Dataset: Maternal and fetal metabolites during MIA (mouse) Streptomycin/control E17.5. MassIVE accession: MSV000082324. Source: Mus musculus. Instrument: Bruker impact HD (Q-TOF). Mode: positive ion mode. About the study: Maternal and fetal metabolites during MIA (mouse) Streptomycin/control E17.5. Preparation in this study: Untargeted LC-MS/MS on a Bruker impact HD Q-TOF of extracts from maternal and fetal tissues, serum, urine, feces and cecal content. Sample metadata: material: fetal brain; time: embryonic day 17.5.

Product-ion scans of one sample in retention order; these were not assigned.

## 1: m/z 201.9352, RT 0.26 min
-----
* m=112.113 i=15
* m=116.889 i=6
* m=129.137 i=19
* m=134.024 i=6
* m=201.936 i=100
-----

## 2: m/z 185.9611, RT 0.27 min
-----
* m=120.376 i=9
* m=169.986 i=5
* m=185.962 i=100
-----

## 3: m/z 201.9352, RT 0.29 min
-----
* m=129.141 i=9
* m=140.915 i=7
* m=156.047 i=4
* m=184.072 i=4
* m=193.044 i=9
* m=201.935 i=100
-----

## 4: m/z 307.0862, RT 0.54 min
-----
* m=84.046 i=54
* m=92.017 i=17
* m=130.050 i=82
* m=145.065 i=18
* m=148.062 i=100
* m=155.078 i=16
* m=158.045 i=20
* m=177.035 i=27
* m=245.060 i=21
* m=276.072 i=22
-----

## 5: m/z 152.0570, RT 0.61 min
-----
* m=89.061 i=12
* m=92.048 i=12
* m=110.975 i=21
* m=113.065 i=6
* m=118.920 i=7
* m=130.019 i=9
* m=133.085 i=13
* m=135.029 i=11
* m=137.032 i=10
* m=152.056 i=100
-----

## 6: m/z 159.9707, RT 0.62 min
-----
* m=97.970 i=12
* m=113.963 i=29
* m=131.973 i=56
* m=132.979 i=10
* m=136.002 i=13
* m=141.937 i=11
* m=141.961 i=10
* m=142.955 i=11
* m=156.079 i=13
* m=159.967 i=100
-----

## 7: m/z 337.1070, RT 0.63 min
-----
* m=97.030 i=67
* m=163.087 i=61
* m=170.923 i=76
* m=193.004 i=82
* m=227.951 i=58
* m=244.993 i=88
* m=256.077 i=100
* m=266.985 i=58
* m=285.903 i=91
* m=335.085 i=64
-----

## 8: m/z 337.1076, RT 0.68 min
-----
* m=168.983 i=11
* m=172.955 i=11
* m=204.137 i=9
* m=235.002 i=12
* m=238.976 i=10
* m=271.974 i=9
* m=273.071 i=10
* m=290.993 i=14
* m=318.897 i=9
* m=337.107 i=100
-----

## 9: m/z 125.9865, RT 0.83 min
-----
* m=84.960 i=100
* m=102.971 i=6
* m=112.956 i=5
* m=115.031 i=9
* m=120.981 i=4
-----

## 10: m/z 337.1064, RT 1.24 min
-----
* m=158.997 i=7
* m=184.947 i=7
* m=210.899 i=6
* m=255.988 i=10
* m=256.213 i=11
* m=258.199 i=10
* m=262.968 i=9
* m=291.913 i=13
* m=320.115 i=7
* m=337.107 i=100
-----

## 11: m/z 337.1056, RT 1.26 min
-----
* m=194.017 i=9
* m=202.127 i=9
* m=217.983 i=10
* m=243.974 i=12
* m=258.885 i=9
* m=274.973 i=16
* m=278.152 i=8
* m=287.083 i=8
* m=291.962 i=13
* m=337.107 i=100
-----

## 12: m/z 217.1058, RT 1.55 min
-----
* m=102.054 i=5
* m=127.078 i=5
* m=142.038 i=5
* m=148.930 i=4
* m=160.060 i=5
* m=174.106 i=5
* m=183.019 i=4
* m=202.110 i=11
* m=213.023 i=5
* m=217.105 i=100
-----

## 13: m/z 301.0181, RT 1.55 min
-----
* m=86.097 i=13
* m=119.052 i=15
* m=142.042 i=13
* m=185.083 i=46
* m=186.091 i=100
* m=187.097 i=15
* m=204.032 i=17
* m=221.059 i=70
* m=223.056 i=32
* m=231.998 i=14
-----

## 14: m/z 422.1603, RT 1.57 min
-----
* m=76.022 i=12
* m=97.064 i=20
* m=130.054 i=7
* m=162.022 i=25
* m=179.051 i=36
* m=188.074 i=10
* m=205.099 i=13
* m=233.057 i=14
* m=308.094 i=100
* m=404.151 i=26
-----

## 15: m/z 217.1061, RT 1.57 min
-----
* m=110.075 i=11
* m=137.100 i=5
* m=154.105 i=10
* m=170.079 i=5
* m=193.004 i=10
* m=200.139 i=7
* m=210.980 i=5
* m=211.015 i=16
* m=215.097 i=5
* m=217.109 i=100
-----

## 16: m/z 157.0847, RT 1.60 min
-----
* m=77.005 i=6
* m=111.020 i=6
* m=113.055 i=6
* m=120.911 i=7
* m=125.002 i=12
* m=130.071 i=10
* m=132.092 i=7
* m=142.066 i=20
* m=143.987 i=6
* m=157.085 i=100
-----

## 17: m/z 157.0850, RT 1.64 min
-----
* m=110.049 i=4
* m=112.113 i=15
* m=125.006 i=10
* m=131.972 i=5
* m=132.075 i=6
* m=133.029 i=5
* m=155.001 i=9
* m=157.086 i=100
-----

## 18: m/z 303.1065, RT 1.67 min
-----
* m=113.072 i=9
* m=123.082 i=9
* m=136.062 i=12
* m=136.082 i=9
* m=137.068 i=15
* m=148.047 i=12
* m=173.128 i=14
* m=228.996 i=11
* m=301.126 i=20
* m=303.109 i=100
-----

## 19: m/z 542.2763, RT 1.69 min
-----
* m=141.103 i=12
* m=217.104 i=10
* m=219.847 i=9
* m=227.113 i=15
* m=396.222 i=15
* m=506.755 i=15
* m=509.988 i=11
* m=510.860 i=8
* m=540.235 i=15
* m=542.278 i=100
-----

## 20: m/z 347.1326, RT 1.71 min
-----
* m=130.052 i=11
* m=145.020 i=7
* m=153.074 i=10
* m=170.084 i=14
* m=173.082 i=6
* m=243.085 i=9
* m=284.079 i=7
* m=317.098 i=9
* m=318.025 i=9
* m=347.132 i=100
-----

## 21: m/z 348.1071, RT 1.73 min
-----
* m=84.044 i=40
* m=86.095 i=16
* m=130.051 i=50
* m=136.063 i=23
* m=151.086 i=16
* m=156.052 i=17
* m=170.080 i=74
* m=217.106 i=16
* m=346.149 i=21
* m=348.105 i=100
-----

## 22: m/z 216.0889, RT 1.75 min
-----
* m=100.070 i=17
* m=114.099 i=14
* m=144.085 i=10
* m=156.068 i=31
* m=169.088 i=11
* m=174.090 i=16
* m=175.001 i=28
* m=182.044 i=14
* m=194.020 i=11
* m=216.089 i=100
-----

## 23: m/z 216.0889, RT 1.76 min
-----
* m=102.055 i=9
* m=147.000 i=9
* m=147.113 i=7
* m=156.071 i=25
* m=168.953 i=10
* m=169.082 i=7
* m=174.073 i=17
* m=200.133 i=11
* m=211.013 i=8
* m=216.087 i=100
-----

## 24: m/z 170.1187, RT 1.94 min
-----
* m=93.068 i=9
* m=107.081 i=11
* m=121.993 i=9
* m=124.114 i=16
* m=125.095 i=17
* m=125.117 i=15
* m=142.121 i=13
* m=149.035 i=9
* m=153.095 i=14
* m=170.121 i=100
-----

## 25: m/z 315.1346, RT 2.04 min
-----
* m=126.023 i=10
* m=149.061 i=40
* m=167.103 i=10
* m=170.084 i=9
* m=231.995 i=10
* m=266.012 i=10
* m=270.110 i=10
* m=295.974 i=10
* m=298.181 i=16
* m=315.138 i=100
-----

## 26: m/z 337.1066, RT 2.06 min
-----
* m=122.070 i=10
* m=130.051 i=11
* m=157.025 i=20
* m=179.052 i=16
* m=204.118 i=12
* m=279.066 i=11
* m=293.086 i=12
* m=298.979 i=10
* m=335.151 i=18
* m=337.108 i=100
-----

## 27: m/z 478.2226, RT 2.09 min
-----
* m=129.063 i=13
* m=153.128 i=13
* m=177.033 i=13
* m=179.045 i=12
* m=231.044 i=15
* m=331.167 i=23
* m=349.155 i=12
* m=349.183 i=23
* m=403.187 i=14
* m=478.223 i=100
-----

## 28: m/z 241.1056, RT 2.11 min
-----
* m=101.061 i=9
* m=167.023 i=6
* m=168.985 i=4
* m=188.028 i=11
* m=204.012 i=11
* m=207.139 i=11
* m=232.099 i=5
* m=241.106 i=100
-----

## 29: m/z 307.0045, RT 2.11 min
-----
* m=114.955 i=17
* m=123.056 i=13
* m=173.093 i=16
* m=189.088 i=15
* m=224.029 i=17
* m=237.037 i=13
* m=256.296 i=15
* m=286.977 i=15
* m=305.198 i=14
* m=307.008 i=100
-----

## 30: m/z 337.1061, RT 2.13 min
-----
* m=107.085 i=14
* m=135.044 i=9
* m=198.975 i=10
* m=202.039 i=9
* m=217.063 i=9
* m=238.052 i=10
* m=267.005 i=10
* m=305.985 i=10
* m=335.099 i=9
* m=337.105 i=100
-----

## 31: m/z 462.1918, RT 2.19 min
-----
* m=130.052 i=29
* m=144.010 i=13
* m=162.024 i=16
* m=177.033 i=62
* m=179.047 i=18
* m=231.045 i=12
* m=233.062 i=13
* m=333.155 i=15
* m=387.156 i=17
* m=462.191 i=100
-----

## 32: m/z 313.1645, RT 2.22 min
-----
* m=95.087 i=9
* m=149.059 i=25
* m=185.049 i=34
* m=222.131 i=9
* m=233.068 i=11
* m=255.088 i=10
* m=261.026 i=11
* m=280.060 i=10
* m=308.122 i=10
* m=313.165 i=100
-----

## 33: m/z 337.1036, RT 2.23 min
-----
* m=120.080 i=11
* m=133.033 i=12
* m=151.060 i=12
* m=207.113 i=11
* m=260.994 i=15
* m=285.093 i=12
* m=295.012 i=11
* m=335.184 i=19
* m=335.215 i=12
* m=337.101 i=100
-----

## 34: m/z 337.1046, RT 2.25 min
-----
* m=96.070 i=8
* m=142.964 i=9
* m=199.094 i=11
* m=223.106 i=8
* m=261.155 i=10
* m=277.038 i=9
* m=282.039 i=11
* m=285.000 i=9
* m=326.150 i=8
* m=337.104 i=100
-----

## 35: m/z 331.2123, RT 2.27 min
-----
* m=149.061 i=8
* m=233.082 i=6
* m=260.172 i=5
* m=267.050 i=5
* m=271.154 i=6
* m=286.159 i=6
* m=314.152 i=5
* m=317.905 i=5
* m=329.152 i=5
* m=331.211 i=100
-----

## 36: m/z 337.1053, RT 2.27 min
-----
* m=120.081 i=8
* m=129.054 i=10
* m=152.093 i=10
* m=222.122 i=7
* m=232.065 i=8
* m=264.999 i=8
* m=273.015 i=8
* m=296.111 i=9
* m=328.103 i=9
* m=337.107 i=100
-----

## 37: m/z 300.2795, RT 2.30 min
-----
* m=140.143 i=39
* m=149.094 i=12
* m=179.073 i=12
* m=182.044 i=15
* m=209.159 i=14
* m=212.144 i=15
* m=215.121 i=13
* m=227.195 i=12
* m=269.018 i=13
* m=300.281 i=100
-----

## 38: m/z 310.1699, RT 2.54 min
-----
* m=138.023 i=100
* m=139.026 i=3
* m=140.030 i=4
* m=180.030 i=6
* m=198.045 i=74
* m=199.046 i=4
* m=200.042 i=4
* m=310.170 i=83
-----

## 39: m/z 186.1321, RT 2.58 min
-----
* m=113.968 i=11
* m=122.017 i=14
* m=127.043 i=11
* m=146.102 i=11
* m=149.015 i=11
* m=163.116 i=100
* m=164.113 i=45
* m=181.128 i=29
* m=183.020 i=13
* m=186.131 i=77
-----

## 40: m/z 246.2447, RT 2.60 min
-----
* m=76.026 i=9
* m=106.086 i=9
* m=126.071 i=8
* m=158.097 i=8
* m=179.045 i=8
* m=185.045 i=7
* m=193.008 i=7
* m=198.877 i=8
* m=199.003 i=8
* m=246.246 i=100
-----

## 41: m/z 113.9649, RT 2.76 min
-----
* m=90.948 i=37
* m=113.965 i=100
-----

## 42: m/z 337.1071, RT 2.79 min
-----
* m=113.039 i=10
* m=162.866 i=9
* m=189.992 i=9
* m=252.045 i=10
* m=256.004 i=9
* m=278.107 i=9
* m=281.221 i=11
* m=294.026 i=10
* m=335.223 i=20
* m=337.106 i=100
-----

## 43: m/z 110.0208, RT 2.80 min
-----
* m=86.007 i=15
* m=87.004 i=100
* m=90.949 i=11
* m=96.010 i=60
* m=97.053 i=8
* m=99.011 i=26
* m=107.996 i=18
-----

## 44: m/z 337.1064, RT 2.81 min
-----
* m=107.067 i=6
* m=147.974 i=7
* m=203.105 i=6
* m=223.002 i=7
* m=235.218 i=7
* m=250.009 i=12
* m=255.990 i=9
* m=281.106 i=7
* m=334.014 i=9
* m=337.105 i=100
-----

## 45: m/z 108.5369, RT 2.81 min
-----
* m=87.005 i=45
* m=88.681 i=5
* m=96.009 i=14
* m=98.512 i=100
* m=99.533 i=6
-----

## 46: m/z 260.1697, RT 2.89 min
-----
* m=87.026 i=7
* m=105.070 i=6
* m=131.049 i=7
* m=156.178 i=18
* m=165.010 i=7
* m=179.143 i=6
* m=214.157 i=13
* m=241.075 i=6
* m=243.144 i=8
* m=260.170 i=100
-----

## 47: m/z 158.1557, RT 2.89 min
-----
* m=83.087 i=12
* m=113.961 i=9
* m=114.969 i=10
* m=131.979 i=8
* m=135.980 i=14
* m=146.012 i=10
* m=146.962 i=9
* m=153.947 i=7
* m=158.156 i=100
-----

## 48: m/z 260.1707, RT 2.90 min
-----
* m=90.039 i=8
* m=156.177 i=11
* m=185.170 i=11
* m=198.993 i=8
* m=214.165 i=15
* m=220.057 i=8
* m=223.050 i=17
* m=240.271 i=10
* m=257.082 i=9
* m=260.171 i=100
-----

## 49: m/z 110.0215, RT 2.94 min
-----
* m=87.003 i=100
* m=89.000 i=23
* m=97.014 i=14
* m=99.012 i=40
* m=110.022 i=18
-----

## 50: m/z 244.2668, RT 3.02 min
-----
* m=134.011 i=7
* m=158.868 i=8
* m=171.001 i=10
* m=172.017 i=9
* m=176.998 i=8
* m=183.018 i=7
* m=183.154 i=8
* m=215.996 i=9
* m=234.066 i=10
* m=244.264 i=100
-----

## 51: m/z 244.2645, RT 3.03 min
-----
* m=170.964 i=8
* m=173.057 i=8
* m=207.026 i=8
* m=218.155 i=7
* m=219.990 i=6
* m=226.066 i=12
* m=228.026 i=12
* m=244.268 i=100
-----

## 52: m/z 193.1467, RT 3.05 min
-----
* m=82.065 i=22
* m=83.074 i=100
* m=84.079 i=27
* m=135.047 i=9
* m=138.069 i=6
* m=138.128 i=10
* m=147.069 i=5
* m=165.007 i=7
* m=169.065 i=5
* m=170.068 i=5
-----

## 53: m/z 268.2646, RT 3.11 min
-----
* m=137.096 i=7
* m=139.012 i=7
* m=149.010 i=7
* m=153.103 i=10
* m=214.090 i=10
* m=215.189 i=8
* m=221.152 i=9
* m=246.994 i=7
* m=251.137 i=8
* m=268.263 i=100
-----

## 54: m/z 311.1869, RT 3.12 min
-----
* m=153.061 i=8
* m=175.084 i=12
* m=209.117 i=93
* m=209.152 i=8
* m=237.116 i=100
* m=255.125 i=47
* m=269.975 i=8
* m=293.181 i=17
* m=309.132 i=15
* m=311.186 i=64
-----

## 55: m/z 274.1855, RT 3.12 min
-----
* m=93.077 i=15
* m=125.007 i=9
* m=133.065 i=18
* m=159.037 i=11
* m=170.195 i=17
* m=182.000 i=13
* m=219.990 i=11
* m=246.966 i=15
* m=257.156 i=10
* m=274.186 i=100
-----

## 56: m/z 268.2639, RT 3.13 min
-----
* m=83.059 i=5
* m=86.058 i=10
* m=176.144 i=5
* m=204.219 i=5
* m=226.188 i=8
* m=227.080 i=5
* m=236.111 i=4
* m=237.082 i=8
* m=261.970 i=7
* m=268.265 i=100
-----

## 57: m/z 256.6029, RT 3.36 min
-----
* m=107.086 i=22
* m=130.981 i=12
* m=135.081 i=100
* m=185.982 i=13
* m=199.065 i=19
* m=213.995 i=12
* m=219.020 i=13
* m=225.023 i=26
* m=231.016 i=13
* m=254.103 i=38
-----

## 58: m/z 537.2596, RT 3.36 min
-----
* m=119.086 i=95
* m=120.091 i=11
* m=121.094 i=6
* m=123.056 i=100
* m=124.059 i=11
* m=135.081 i=27
* m=281.142 i=19
* m=415.212 i=90
* m=416.213 i=20
* m=417.213 i=6
-----

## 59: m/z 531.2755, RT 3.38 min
-----
* m=118.088 i=18
* m=119.086 i=100
* m=120.090 i=4
* m=133.067 i=14
* m=135.081 i=6
* m=263.133 i=15
* m=307.120 i=5
* m=397.209 i=6
* m=437.195 i=12
* m=531.270 i=25
-----

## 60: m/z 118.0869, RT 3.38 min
-----
* m=108.017 i=11
* m=118.088 i=100
-----

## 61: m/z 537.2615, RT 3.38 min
-----
* m=119.087 i=100
* m=120.089 i=11
* m=120.106 i=6
* m=123.056 i=95
* m=129.057 i=7
* m=135.080 i=22
* m=281.139 i=8
* m=415.211 i=75
* m=416.220 i=13
* m=437.195 i=6
-----

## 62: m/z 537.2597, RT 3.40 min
-----
* m=119.086 i=90
* m=123.055 i=93
* m=135.083 i=46
* m=166.063 i=9
* m=184.073 i=12
* m=272.993 i=9
* m=281.138 i=21
* m=296.132 i=9
* m=415.216 i=100
* m=416.212 i=28
-----

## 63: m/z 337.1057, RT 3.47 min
-----
* m=151.977 i=13
* m=166.015 i=9
* m=212.965 i=8
* m=251.132 i=8
* m=254.786 i=8
* m=277.093 i=9
* m=314.045 i=9
* m=321.255 i=9
* m=335.221 i=10
* m=337.103 i=100
-----

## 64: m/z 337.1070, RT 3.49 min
-----
* m=86.100 i=12
* m=182.007 i=11
* m=193.787 i=13
* m=218.002 i=9
* m=241.079 i=9
* m=245.017 i=11
* m=248.863 i=9
* m=335.204 i=19
* m=335.320 i=10
* m=337.108 i=100
-----

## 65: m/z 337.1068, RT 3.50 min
-----
* m=131.087 i=10
* m=133.058 i=7
* m=164.123 i=7
* m=190.065 i=7
* m=246.120 i=6
* m=248.007 i=7
* m=301.224 i=7
* m=316.875 i=6
* m=335.221 i=16
* m=337.107 i=100
-----

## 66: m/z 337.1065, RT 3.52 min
-----
* m=119.080 i=10
* m=121.101 i=13
* m=126.026 i=19
* m=179.065 i=12
* m=243.039 i=12
* m=263.964 i=11
* m=293.267 i=12
* m=326.174 i=12
* m=335.223 i=20
* m=337.109 i=100
-----

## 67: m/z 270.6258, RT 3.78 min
-----
* m=136.930 i=89
* m=154.940 i=68
* m=163.038 i=72
* m=163.985 i=56
* m=172.957 i=99
* m=190.957 i=57
* m=206.066 i=75
* m=222.980 i=60
* m=228.983 i=100
* m=241.151 i=56
-----

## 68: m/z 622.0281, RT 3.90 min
-----
* m=246.921 i=5
* m=265.953 i=5
* m=274.931 i=5
* m=285.952 i=7
* m=289.950 i=6
* m=393.980 i=6
* m=475.992 i=5
* m=516.766 i=6
* m=540.007 i=5
* m=622.029 i=100
-----

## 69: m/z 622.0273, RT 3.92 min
-----
* m=163.119 i=5
* m=247.931 i=5
* m=287.947 i=7
* m=331.955 i=12
* m=361.275 i=11
* m=475.972 i=5
* m=477.993 i=6
* m=502.174 i=6
* m=540.003 i=5
* m=622.030 i=100
-----

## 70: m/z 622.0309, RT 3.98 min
-----
* m=245.936 i=5
* m=247.930 i=8
* m=268.918 i=6
* m=415.977 i=6
* m=449.201 i=6
* m=455.993 i=7
* m=491.934 i=6
* m=540.007 i=12
* m=619.367 i=6
* m=622.027 i=100
-----

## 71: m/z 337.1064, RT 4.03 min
-----
* m=85.032 i=13
* m=136.041 i=9
* m=214.933 i=12
* m=262.141 i=9
* m=279.098 i=10
* m=279.237 i=10
* m=323.685 i=9
* m=325.919 i=10
* m=335.279 i=9
* m=337.106 i=100
-----

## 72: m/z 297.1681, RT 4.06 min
-----
* m=95.086 i=51
* m=166.031 i=48
* m=184.075 i=73
* m=240.100 i=58
* m=252.963 i=48
* m=256.006 i=78
* m=274.019 i=66
* m=277.155 i=100
* m=288.165 i=51
* m=294.150 i=78
-----

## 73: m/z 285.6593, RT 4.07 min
-----
* m=118.921 i=46
* m=149.011 i=45
* m=172.950 i=35
* m=180.959 i=100
* m=184.079 i=73
* m=200.149 i=41
* m=246.992 i=51
* m=259.131 i=35
* m=276.871 i=41
* m=277.156 i=79
-----

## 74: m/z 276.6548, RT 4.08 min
-----
* m=97.103 i=51
* m=111.015 i=48
* m=112.990 i=57
* m=120.093 i=46
* m=148.041 i=54
* m=184.074 i=83
* m=214.942 i=100
* m=228.974 i=81
* m=256.004 i=78
* m=268.146 i=63
-----

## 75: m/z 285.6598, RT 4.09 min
-----
* m=125.001 i=37
* m=131.000 i=66
* m=136.936 i=89
* m=158.040 i=28
* m=167.150 i=28
* m=184.074 i=93
* m=216.981 i=35
* m=244.261 i=42
* m=277.158 i=100
* m=279.821 i=37
-----

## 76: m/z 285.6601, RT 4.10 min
-----
* m=104.110 i=27
* m=125.001 i=25
* m=162.949 i=48
* m=184.079 i=46
* m=198.970 i=32
* m=216.982 i=26
* m=270.187 i=29
* m=276.025 i=22
* m=277.150 i=100
* m=281.283 i=20
-----

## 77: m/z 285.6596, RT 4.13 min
-----
* m=95.083 i=81
* m=118.925 i=88
* m=159.120 i=71
* m=198.132 i=90
* m=212.092 i=71
* m=214.945 i=75
* m=244.034 i=75
* m=258.852 i=88
* m=270.195 i=100
* m=277.156 i=90
-----

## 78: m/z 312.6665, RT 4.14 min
-----
* m=86.094 i=24
* m=111.114 i=25
* m=112.991 i=53
* m=149.058 i=23
* m=184.073 i=63
* m=208.155 i=26
* m=228.979 i=36
* m=255.239 i=24
* m=259.144 i=24
* m=277.157 i=100
-----

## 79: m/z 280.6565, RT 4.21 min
-----
* m=85.026 i=26
* m=104.110 i=24
* m=118.919 i=23
* m=136.931 i=74
* m=154.942 i=47
* m=203.176 i=26
* m=228.959 i=26
* m=228.983 i=100
* m=265.257 i=23
* m=269.141 i=26
-----

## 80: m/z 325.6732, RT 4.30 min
-----
* m=104.106 i=28
* m=160.947 i=28
* m=184.074 i=100
* m=240.108 i=31
* m=253.106 i=27
* m=260.127 i=30
* m=281.115 i=26
* m=281.157 i=39
* m=290.163 i=54
* m=301.018 i=25
-----

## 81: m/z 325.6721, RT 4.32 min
-----
* m=104.110 i=12
* m=118.922 i=16
* m=136.929 i=20
* m=142.812 i=12
* m=161.111 i=15
* m=184.076 i=14
* m=198.965 i=12
* m=281.159 i=39
* m=290.164 i=100
* m=301.167 i=16
-----

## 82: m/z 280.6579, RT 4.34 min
-----
* m=104.107 i=99
* m=136.932 i=33
* m=158.038 i=31
* m=167.046 i=27
* m=180.957 i=58
* m=184.076 i=100
* m=198.969 i=43
* m=216.981 i=45
* m=228.983 i=33
* m=276.051 i=32
-----

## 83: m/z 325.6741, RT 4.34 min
-----
* m=104.103 i=26
* m=139.030 i=18
* m=158.041 i=20
* m=184.075 i=39
* m=280.705 i=28
* m=280.859 i=20
* m=290.102 i=20
* m=290.162 i=100
* m=301.178 i=33
* m=301.682 i=23
-----

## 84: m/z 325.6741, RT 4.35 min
-----
* m=184.077 i=99
* m=192.980 i=29
* m=228.983 i=34
* m=240.098 i=38
* m=263.086 i=22
* m=280.051 i=24
* m=281.154 i=26
* m=290.162 i=100
* m=301.175 i=32
* m=303.687 i=29
-----

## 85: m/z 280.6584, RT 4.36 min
-----
* m=81.071 i=57
* m=86.098 i=68
* m=104.107 i=61
* m=112.992 i=79
* m=184.074 i=100
* m=198.970 i=44
* m=199.977 i=56
* m=216.978 i=80
* m=240.097 i=61
* m=270.144 i=45
-----

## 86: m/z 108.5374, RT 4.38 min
-----
* m=97.515 i=5
* m=98.513 i=100
-----

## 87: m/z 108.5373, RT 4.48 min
-----
* m=78.000 i=28
* m=87.003 i=100
* m=96.008 i=54
-----

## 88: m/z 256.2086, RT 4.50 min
-----
* m=121.062 i=16
* m=156.078 i=11
* m=168.084 i=12
* m=189.058 i=14
* m=197.130 i=13
* m=214.164 i=11
* m=224.149 i=12
* m=226.162 i=19
* m=239.979 i=15
* m=256.210 i=100
-----

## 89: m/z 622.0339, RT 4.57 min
-----
* m=184.074 i=7
* m=245.935 i=5
* m=274.086 i=5
* m=341.300 i=5
* m=413.972 i=5
* m=477.994 i=5
* m=540.014 i=6
* m=558.030 i=6
* m=619.366 i=6
* m=622.030 i=100
-----

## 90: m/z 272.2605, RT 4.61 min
-----
* m=81.071 i=69
* m=121.090 i=64
* m=123.114 i=100
* m=154.943 i=62
* m=179.146 i=69
* m=225.098 i=72
* m=244.267 i=100
* m=247.724 i=72
* m=256.214 i=77
* m=259.121 i=79
-----

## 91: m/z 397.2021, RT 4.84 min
-----
* m=119.089 i=90
* m=129.053 i=21
* m=135.081 i=90
* m=199.107 i=24
* m=207.100 i=94
* m=262.206 i=20
* m=263.136 i=100
* m=264.132 i=39
* m=339.220 i=23
* m=397.203 i=50
-----

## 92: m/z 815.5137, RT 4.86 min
-----
* m=184.080 i=3
* m=375.202 i=2
* m=419.184 i=6
* m=420.189 i=1
* m=486.216 i=2
* m=729.409 i=3
* m=730.413 i=2
* m=811.562 i=2
* m=812.546 i=5
* m=815.515 i=100
-----

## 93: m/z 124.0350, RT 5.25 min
-----
* m=78.084 i=86
* m=80.049 i=78
* m=84.960 i=100
* m=102.970 i=31
* m=113.968 i=57
* m=124.038 i=51
-----

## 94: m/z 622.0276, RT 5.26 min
-----
* m=97.103 i=6
* m=184.074 i=11
* m=268.929 i=6
* m=310.878 i=5
* m=393.973 i=5
* m=395.984 i=8
* m=461.269 i=5
* m=482.140 i=6
* m=540.010 i=11
* m=622.028 i=100
-----

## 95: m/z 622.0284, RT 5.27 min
-----
* m=91.041 i=4
* m=206.972 i=4
* m=274.086 i=4
* m=455.990 i=5
* m=475.195 i=4
* m=477.947 i=6
* m=489.100 i=4
* m=558.022 i=4
* m=619.458 i=4
* m=622.028 i=100
-----

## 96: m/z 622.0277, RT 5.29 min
-----
* m=184.074 i=5
* m=269.939 i=4
* m=393.974 i=5
* m=475.996 i=7
* m=540.000 i=7
* m=543.093 i=5
* m=545.329 i=5
* m=558.028 i=8
* m=601.017 i=4
* m=622.027 i=100
-----

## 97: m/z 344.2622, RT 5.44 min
-----
* m=184.945 i=11
* m=240.272 i=42
* m=241.279 i=10
* m=257.070 i=10
* m=269.904 i=12
* m=283.262 i=34
* m=284.267 i=27
* m=319.965 i=11
* m=342.334 i=41
* m=344.261 i=100
-----

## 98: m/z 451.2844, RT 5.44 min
-----
* m=112.998 i=23
* m=169.026 i=57
* m=339.291 i=100
* m=340.296 i=32
* m=341.302 i=16
* m=342.298 i=18
* m=378.233 i=15
* m=403.757 i=14
* m=433.275 i=74
* m=449.250 i=23
-----

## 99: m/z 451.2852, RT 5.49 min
-----
* m=113.004 i=21
* m=169.027 i=100
* m=170.033 i=15
* m=311.199 i=10
* m=339.289 i=34
* m=340.295 i=20
* m=370.210 i=10
* m=388.328 i=12
* m=403.758 i=15
* m=433.281 i=22
-----

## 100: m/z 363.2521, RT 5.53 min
-----
* m=154.942 i=11
* m=174.913 i=11
* m=184.071 i=12
* m=206.896 i=12
* m=252.966 i=15
* m=322.274 i=12
* m=346.112 i=10
* m=356.368 i=11
* m=361.140 i=12
* m=363.251 i=100
-----
